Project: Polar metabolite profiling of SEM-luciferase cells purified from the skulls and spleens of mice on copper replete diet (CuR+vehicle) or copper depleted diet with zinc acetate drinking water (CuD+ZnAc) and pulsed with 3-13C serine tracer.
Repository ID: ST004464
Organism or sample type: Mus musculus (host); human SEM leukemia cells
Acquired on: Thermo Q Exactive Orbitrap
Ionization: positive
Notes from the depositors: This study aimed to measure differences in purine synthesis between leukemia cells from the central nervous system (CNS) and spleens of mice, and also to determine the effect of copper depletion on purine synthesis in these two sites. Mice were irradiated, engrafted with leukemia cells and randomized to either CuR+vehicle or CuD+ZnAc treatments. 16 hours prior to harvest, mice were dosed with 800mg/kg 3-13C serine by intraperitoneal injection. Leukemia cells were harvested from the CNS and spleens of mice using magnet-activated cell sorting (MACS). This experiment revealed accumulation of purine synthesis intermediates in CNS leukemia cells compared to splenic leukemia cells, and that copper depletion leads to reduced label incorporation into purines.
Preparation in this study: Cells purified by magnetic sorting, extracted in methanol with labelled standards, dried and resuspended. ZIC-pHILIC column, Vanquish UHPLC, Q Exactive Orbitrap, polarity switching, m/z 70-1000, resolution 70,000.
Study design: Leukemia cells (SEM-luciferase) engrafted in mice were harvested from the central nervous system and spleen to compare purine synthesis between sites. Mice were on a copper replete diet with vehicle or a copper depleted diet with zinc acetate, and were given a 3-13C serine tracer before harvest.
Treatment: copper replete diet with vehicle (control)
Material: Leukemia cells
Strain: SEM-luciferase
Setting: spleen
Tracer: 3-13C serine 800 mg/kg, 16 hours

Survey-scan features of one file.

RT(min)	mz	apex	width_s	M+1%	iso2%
3.72	138.054	2.5e5	50	-	-
3.72	614.449	1.9e5	41	-	-
3.72	109.101	1.4e5	22	-	-
3.73	158.117	2.4e5	23	-	-
3.73	174.127	1.7e5	10	-	-
3.73	563.027	1.6e5	29	-	-
3.75	166.078	7.5e5	14	-	-
3.75	204.085	1.3e5	19	-	-
3.77	166.143	2.5e5	29	-	-
3.77	112.039	2.4e5	16	-	-
3.79	149.059	1.3e6	28	-	-
3.79	91.054	2.7e5	28	-	-
3.79	743.507	2.3e5	10	-	-
3.79	283.181	1.9e5	26	-	-
3.79	461.181	1.9e5	10	-	-
3.79	818.899	1.9e5	15	-	-
3.79	90.091	1.8e5	36	-	-
3.79	396.177	1.6e5	7	-	-
3.79	258.162	1.6e5	21	-	-
3.79	380.318	1.4e5	18	-	-
3.79	90.177	1.4e5	26	-	-
3.79	336.009	1.3e5	13	-	-
3.79	708.481	1.3e5	14	-	-
3.81	144.080	1.0e6	26	-	-
3.81	128.101	7.0e5	28	-	-
3.81	111.081	5.1e5	26	-	-
3.81	207.111	4.2e5	30	-	-
3.81	246.128	4.0e5	22	-	-
3.81	226.079	3.4e5	14	-	-
3.81	203.061	2.5e5	39	-	-
3.81	119.072	2.2e5	22	-	-
3.81	152.107	1.9e5	23	-	-
3.81	148.075	1.8e5	19	-	-
3.81	728.524	1.8e5	21	-	-
3.81	731.573	1.8e5	21	-	-
3.81	162.091	1.6e5	8	-	-
3.81	200.183	1.5e5	10	-	-
3.81	87.062	1.4e5	24	-	-
3.81	794.536	1.3e5	10	-	-
3.81	484.224	1.3e5	11	-	-
3.81	89.842	1.3e5	30	-	-
3.81	796.512	1.2e5	8	-	-
3.83	190.085	9.5e5	26	-	-
3.83	121.077	3.5e5	22	-	-
3.83	310.298	2.8e5	75	-	-
3.83	156.065	2.2e5	65	-	-
3.83	77.038	2.2e5	29	-	-
3.83	284.321	1.6e5	29	-	-
3.83	381.152	1.4e5	21	-	-
3.85	166.029	2.2e5	22	-	-
3.85	120.046	1.7e5	16	-	-
3.85	155.106	1.7e5	38	-	-
3.85	120.088	1.5e5	8	-	-
3.85	196.096	1.4e5	15	-	-
3.85	140.079	1.4e5	28	-	-
3.85	378.150	1.4e5	17	-	-
3.85	326.994	1.3e5	19	-	-
3.85	347.092	1.2e5	14	-	-
3.87	131.049	6.2e5	25	-	-
3.87	454.108	5.8e5	13	-	-
3.87	167.083	5.8e5	21	-	-
3.87	334.099	4.4e5	19	-	-
3.87	107.049	3.9e5	25	-	-
3.87	424.340	2.3e5	9	-	-
3.87	166.097	2.3e5	15	-	-
3.87	299.150	2.1e5	38	-	-
3.87	414.029	2.0e5	10	-	-
3.87	166.144	1.9e5	14	-	-
3.87	302.185	1.6e5	13	-	-
3.87	774.602	1.4e5	25	-	-
3.89	126.100	1.1e6	26	-	-
3.89	253.099	1.1e6	164	-	-
3.89	166.091	7.1e5	13	-	-
3.89	414.007	6.9e5	64	-	-
3.89	120.084	5.8e5	23	-	-
3.89	562.024	5.2e5	28	-	-
3.89	256.257	3.1e5	52	-	-
3.89	122.087	3.1e5	22	-	-
3.89	75.055	2.3e5	50	-	-
3.89	179.063	2.2e5	29	-	-
3.89	377.307	2.2e5	17	-	-
3.89	208.168	2.1e5	55	-	-
3.89	103.131	1.8e5	11	-	-
3.89	427.364	1.7e5	13	-	-
3.89	150.062	1.6e5	19	-	-
3.89	653.380	1.6e5	13	-	-
3.89	297.231	1.6e5	17	-	-
3.89	281.165	1.3e5	6	-	-
3.89	362.140	1.2e5	11	-	-
3.89	254.205	1.1e5	8	-	-
3.91	262.157	1.3e6	21	-	-
3.91	120.076	5.2e5	18	-	-
3.91	366.281	2.6e5	48	-	-
3.91	121.064	1.8e5	25	-	-
3.91	413.760	1.7e5	36	-	-
3.91	91.713	1.5e5	34	-	-
3.93	284.285	2.2e5	44	-	-
3.93	285.196	1.7e5	14	-	-
3.93	366.354	1.5e5	21	-	-
3.93	742.539	1.4e5	19	-	-
3.93	370.336	1.1e5	14	-	-
3.95	337.315	2.7e5	83	-	-
3.95	120.086	2.6e5	26	-	-
3.95	197.128	1.8e5	11	-	-
3.95	112.075	1.6e5	7	-	-
3.95	327.187	1.5e5	16	-	-
3.96	736.399	1.5e5	7	-	-
3.98	120.076	4.1e5	16	-	-
3.98	254.119	3.2e5	21	-	-
3.98	263.160	1.8e5	17	-	-
3.98	251.179	1.7e5	15	-	-
3.98	396.177	1.5e5	8	-	-
3.98	192.086	1.4e5	11	-	-
4.00	166.079	6.2e5	15	-	-
4.00	433.258	1.7e5	14	-	-
4.00	210.183	1.1e5	7	-	-
4.02	125.070	8.0e5	17	-	-
4.02	120.076	2.9e5	6	-	-
4.02	354.988	2.8e5	18	-	-
4.02	156.101	1.7e5	11	-	-
4.02	497.313	1.5e5	5	-	-
4.02	140.010	1.2e5	8	-	-
4.02	389.238	1.2e5	9	-	-
4.02	812.640	1.1e5	14	-	-
4.04	417.974	2.6e5	28	-	-
4.04	477.280	2.1e5	15	-	-
4.04	332.317	1.6e5	9	-	-
4.04	298.085	1.4e5	17	-	-
4.04	512.382	1.2e5	7	-	-
4.06	194.117	2.4e5	26	-	-
4.06	396.958	2.3e5	53	-	-
4.06	159.157	2.0e5	10	-	-
4.06	810.025	1.9e5	10	-	-
4.06	424.340	1.8e5	18	-	-
4.06	173.132	1.0e5	18	-	-
4.08	255.037	8.2e5	7	-	-
4.08	818.900	1.5e5	25	-	-
4.08	166.098	1.1e5	10	-	-
4.10	90.108	2.9e5	58	-	-
4.10	90.107	2.2e5	65	-	-
4.10	781.525	1.2e5	9	-	-
4.10	238.085	1.1e5	9	-	-
4.12	146.980	1.0e6	77	-	-
4.12	89.997	9.6e5	68	-	-
4.12	89.995	7.4e5	68	-	-
4.12	148.096	4.1e5	19	-	-
4.12	103.500	2.2e5	64	-	-
4.12	414.208	1.9e5	37	-	-
4.12	200.127	1.8e5	28	-	-
4.12	297.231	1.4e5	10	-	-
4.12	767.545	1.3e5	14	-	-
4.12	217.068	1.3e5	10	-	-
4.14	340.332	2.4e5	60	-	-
4.14	796.512	1.5e5	24	-	-
4.14	200.183	1.5e5	16	-	-
4.16	85.028	8.0e5	7	-	-
4.16	228.095	3.1e5	37	-	-
4.16	379.953	2.9e5	75	-	-
4.16	267.076	2.1e5	25	-	-
4.16	152.034	1.5e5	33	-	-
4.16	174.112	1.3e5	9	-	-
4.17	336.009	1.7e5	19	-	-
4.19	109.101	1.5e5	9	-	-
4.19	326.994	1.2e5	13	-	-
4.19	506.224	1.0e5	10	-	-
4.23	85.028	1.1e6	5	-	-
4.23	91.713	1.5e5	13	-	-
4.23	132.065	1.4e5	25	-	-
4.23	658.476	1.4e5	17	-	-
4.23	72.080	1.3e5	14	-	-
4.25	204.129	1.1e6	15	-	-
4.25	205.119	8.0e5	9	-	-
4.25	138.042	2.1e5	8	-	-
4.25	152.107	1.1e5	6	-	-
4.27	204.085	2.6e5	25	-	-
4.29	773.556	1.6e5	15	-	-
4.29	192.137	1.4e5	10	-	-
4.31	204.108	8.1e5	13	-	-
4.31	204.042	6.2e5	22	-	-
4.31	204.099	3.0e5	23	-	-
4.31	115.086	1.6e5	9	-	-
4.33	205.119	1.1e6	5	-	-
4.33	204.105	6.2e5	14	-	-
4.33	413.946	3.6e5	62	-	-
4.33	182.080	2.4e5	11	-	-
4.33	413.938	2.2e5	25	-	-
4.33	297.231	1.8e5	8	-	-
4.33	172.140	1.7e5	7	-	-
4.33	90.091	1.6e5	6	-	-
4.33	131.085	1.2e5	8	-	-
4.35	162.112	4.7e5	10	-	-
4.35	171.076	2.5e5	30	-	-
4.35	300.109	1.4e5	9	-	-
4.35	90.176	1.2e5	8	-	-
4.37	90.217	1.7e5	58	-	-
4.37	130.161	1.6e5	17	-	-
4.37	403.097	1.5e5	18	-	-
4.37	439.357	1.2e5	9	-	-
4.38	144.101	1.6e6	30	-	-
4.38	85.028	1.5e6	19	-	-
4.38	255.037	8.5e5	5	-	-
4.38	204.085	3.7e5	5	-	-
4.38	141.065	2.9e5	22	-	-
4.38	376.240	2.1e5	16	-	-
4.38	706.506	1.8e5	10	-	-
4.38	174.112	1.8e5	8	-	-
4.38	284.285	1.5e5	7	-	-
4.38	188.127	1.2e5	9	-	-
4.40	345.071	1.4e6	8	28	-
4.40	398.955	8.4e5	8	-	-
4.40	202.070	7.8e5	18	-	-
4.40	145.049	7.5e5	23	-	-
4.40	173.091	5.8e5	23	-	-
4.40	204.202	5.3e5	18	-	-
4.40	132.097	5.3e5	15	-	-
4.40	217.115	3.4e5	23	-	-
4.40	138.121	2.6e5	22	-	-
4.40	227.099	2.6e5	37	-	-
4.40	409.060	2.5e5	5	-	-
4.40	201.086	2.3e5	29	-	-
4.40	186.112	2.2e5	24	-	-
4.40	358.352	2.0e5	19	-	-
4.40	142.049	1.8e5	19	-	-
4.40	222.110	1.8e5	10	-	-
4.40	719.544	1.6e5	6	-	-
4.40	421.312	1.6e5	11	-	-
4.42	98.984	1.1e6	11	-	-
4.42	209.090	7.3e5	16	-	-
4.42	173.128	5.2e5	25	-	-
4.42	144.065	2.8e5	41	-	-
4.42	167.081	2.7e5	16	-	-
4.42	246.104	2.1e5	9	-	-
4.44	127.015	1.1e6	9	-	-
4.44	140.010	9.0e5	8	-	-
4.44	204.044	6.3e5	15	-	-
4.44	725.998	4.5e5	7	-	-
4.44	203.102	3.6e5	11	-	-
4.44	114.055	2.6e5	16	-	-
4.44	260.116	2.4e5	6	-	-
4.44	366.986	1.6e5	15	-	-
4.44	650.360	1.5e5	11	-	-
4.44	537.158	1.3e5	8	-	-
4.46	148.060	1.7e6	44	-	-
4.46	223.031	6.0e5	8	-	-
4.46	420.127	3.6e5	22	-	-
4.46	276.111	2.9e5	6	-	-
4.46	339.148	2.3e5	7	-	-
4.46	750.511	1.9e5	17	-	-
4.46	347.062	1.8e5	9	-	-
4.46	815.603	1.6e5	19	-	-
4.46	158.117	1.6e5	21	-	-
4.48	337.017	1.4e6	19	15	-
4.48	152.056	1.2e6	6	-	-
4.48	192.086	8.4e5	17	-	-
4.48	217.094	8.0e5	9	-	-
4.48	168.011	4.0e5	11	-	-
4.48	271.030	3.8e5	15	-	-
4.48	102.091	3.1e5	38	-	-
4.48	529.043	3.0e5	30	-	-
4.48	221.089	2.9e5	14	-	-
4.48	192.137	2.5e5	79	-	-
4.48	192.065	2.4e5	9	-	-
4.48	259.098	2.3e5	8	-	-
4.48	477.281	2.2e5	17	-	-
4.50	450.907	1.2e6	19	-	-
4.50	205.119	1.1e6	7	-	-
4.50	434.910	8.4e5	62	-	-
4.50	420.933	5.9e5	55	-	-
4.50	652.377	4.5e5	23	-	-
4.50	474.290	3.8e5	7	-	-
4.50	364.971	3.4e5	35	-	-
4.50	161.037	3.1e5	71	-	-
4.50	750.375	3.0e5	21	-	-
4.50	319.007	2.6e5	25	-	-
4.50	767.507	2.5e5	10	-	-
4.50	794.517	2.4e5	21	-	-
4.50	696.404	2.4e5	22	-	-
4.50	231.093	2.2e5	15	-	-
4.50	132.109	2.2e5	23	-	-
4.50	117.102	2.2e5	29	-	-
4.50	152.034	2.2e5	8	-	-
4.50	138.091	2.0e5	9	-	-
4.50	216.192	1.7e5	10	-	-
4.50	774.601	1.7e5	8	-	-
4.50	517.387	1.6e5	9	-	-
4.52	520.299	9.4e5	14	27	-
4.52	138.115	9.0e5	38	-	-
4.52	119.084	7.8e5	6	-	-
4.52	560.294	6.8e5	11	-	-
4.52	608.351	6.5e5	14	30	-
4.52	268.096	6.3e5	24	-	-
4.52	227.136	5.0e5	15	-	-
4.52	177.057	4.2e5	13	-	-
4.52	472.246	3.4e5	17	-	-
4.52	692.373	3.3e5	8	-	-
4.52	400.284	2.9e5	78	-	-
4.52	413.119	2.9e5	22	-	-
4.52	830.877	2.7e5	35	-	-
4.52	163.079	2.6e5	17	-	-
4.52	266.080	2.6e5	15	-	-
4.52	869.916	1.8e5	14	-	-
4.52	179.063	1.8e5	11	-	-
4.52	84.620	1.7e5	56	-	-
4.52	242.207	1.4e5	8	-	-
4.54	564.325	9.1e5	15	34	-
4.54	516.268	4.7e5	14	-	-
4.54	621.406	3.6e5	29	-	-
4.54	736.542	3.2e5	13	-	-
4.54	250.981	2.4e5	7	-	-
4.54	198.148	2.4e5	13	-	-
4.54	533.354	2.3e5	61	-	-
4.54	380.318	2.1e5	8	-	-
4.54	725.498	2.1e5	6	-	-
4.54	255.200	1.9e5	64	-	-
4.56	152.056	1.4e6	5	-	-
4.56	150.058	1.2e6	9	-	-
4.56	476.277	1.0e6	15	-	-
4.56	130.049	5.6e5	26	-	-
4.56	830.427	4.0e5	37	-	-
4.56	561.015	3.5e5	17	-	-
4.56	284.089	2.7e5	16	-	-
4.56	601.300	1.6e5	7	-	-
4.58	112.086	3.3e5	11	-	-
4.58	122.071	2.8e5	9	-	-
4.58	113.071	2.1e5	13	-	-
4.58	262.157	1.8e5	13	-	-
4.58	111.055	1.7e5	26	-	-
4.59	194.084	9.4e5	17	-	-
4.59	396.177	2.7e5	93	-	-
4.59	466.879	2.2e5	15	-	-
4.59	87.175	1.8e5	27	-	-
4.61	118.080	1.4e6	11	-	-
4.61	560.012	1.2e6	19	-	-
4.61	269.080	9.9e5	19	-	-
4.61	432.255	9.8e5	16	-	-
4.61	344.212	7.2e5	26	-	-
4.61	90.547	3.3e5	41	-	-
4.61	354.971	3.3e5	48	-	-
4.61	811.635	2.8e5	22	-	-
4.61	251.179	2.1e5	44	-	-
4.61	130.161	2.0e5	6	-	-
4.61	187.107	2.0e5	9	-	-
4.61	841.920	1.7e5	9	-	-
4.61	743.508	1.4e5	10	-	-
4.63	245.059	1.3e6	29	-	-
4.63	528.040	1.2e6	29	-	-
4.63	289.228	6.6e5	328	-	-
4.63	303.064	4.5e5	19	-	-
4.63	90.546	3.0e5	35	-	-
4.63	91.713	2.4e5	39	-	-
4.63	84.044	2.3e5	26	-	-
4.63	350.994	1.9e5	8	-	-
4.63	358.351	1.7e5	7	-	-
4.65	119.092	5.6e5	25	-	-
4.65	207.016	3.0e5	21	-	-
4.65	368.406	2.6e5	14	-	-
4.65	452.903	2.5e5	8	-	-
4.65	389.238	2.3e5	6	-	-
4.65	428.223	1.9e5	6	-	-
4.65	98.096	1.7e5	8	-	-
4.65	702.506	1.6e5	14	-	-
4.65	158.190	1.5e5	5	-	-
4.67	419.942	1.4e6	49	-	-
4.67	118.074	6.0e5	14	-	-
4.67	118.075	6.0e5	17	-	-
4.67	132.095	4.1e5	10	-	-
4.67	133.098	4.0e5	34	-	-
4.67	424.340	2.7e5	40	-	-
4.67	120.086	2.7e5	19	-	-
4.67	118.113	1.8e5	11	-	-
4.67	291.060	1.6e5	9	-	-
4.67	187.180	1.5e5	6	-	-
4.69	118.101	4.6e5	19	-	-
4.69	236.164	4.1e5	16	-	-
4.69	614.450	3.1e5	22	-	-
4.69	261.061	1.7e5	8	-	-
4.71	140.068	8.7e5	22	-	-
4.71	752.484	2.6e5	54	-	-
4.73	439.356	1.6e5	6	-	-
4.73	156.149	1.4e5	10	-	-
4.75	708.455	3.6e5	23	-	-
4.75	353.308	2.4e5	39	-	-
4.75	261.123	1.9e5	23	-	-
4.75	91.714	1.8e5	10	-	-
4.75	767.509	1.5e5	11	-	-
4.77	85.076	8.3e5	8	-	-
4.77	138.054	2.6e5	11	-	-
4.77	154.049	2.4e5	31	-	-
4.77	658.476	1.8e5	72	-	-
4.77	328.096	1.7e5	19	-	-
4.79	200.175	1.0e6	19	-	-
4.79	844.407	7.1e5	79	-	-
4.79	814.431	4.0e5	23	-	-
4.79	283.166	2.6e5	40	-	-
4.79	814.656	2.5e5	28	-	-
4.79	773.592	2.2e5	9	-	-
4.80	104.052	1.6e6	7	-	-
4.80	239.144	7.9e5	65	-	-
4.80	127.015	2.0e5	6	-	-
4.80	747.541	1.5e5	13	-	-
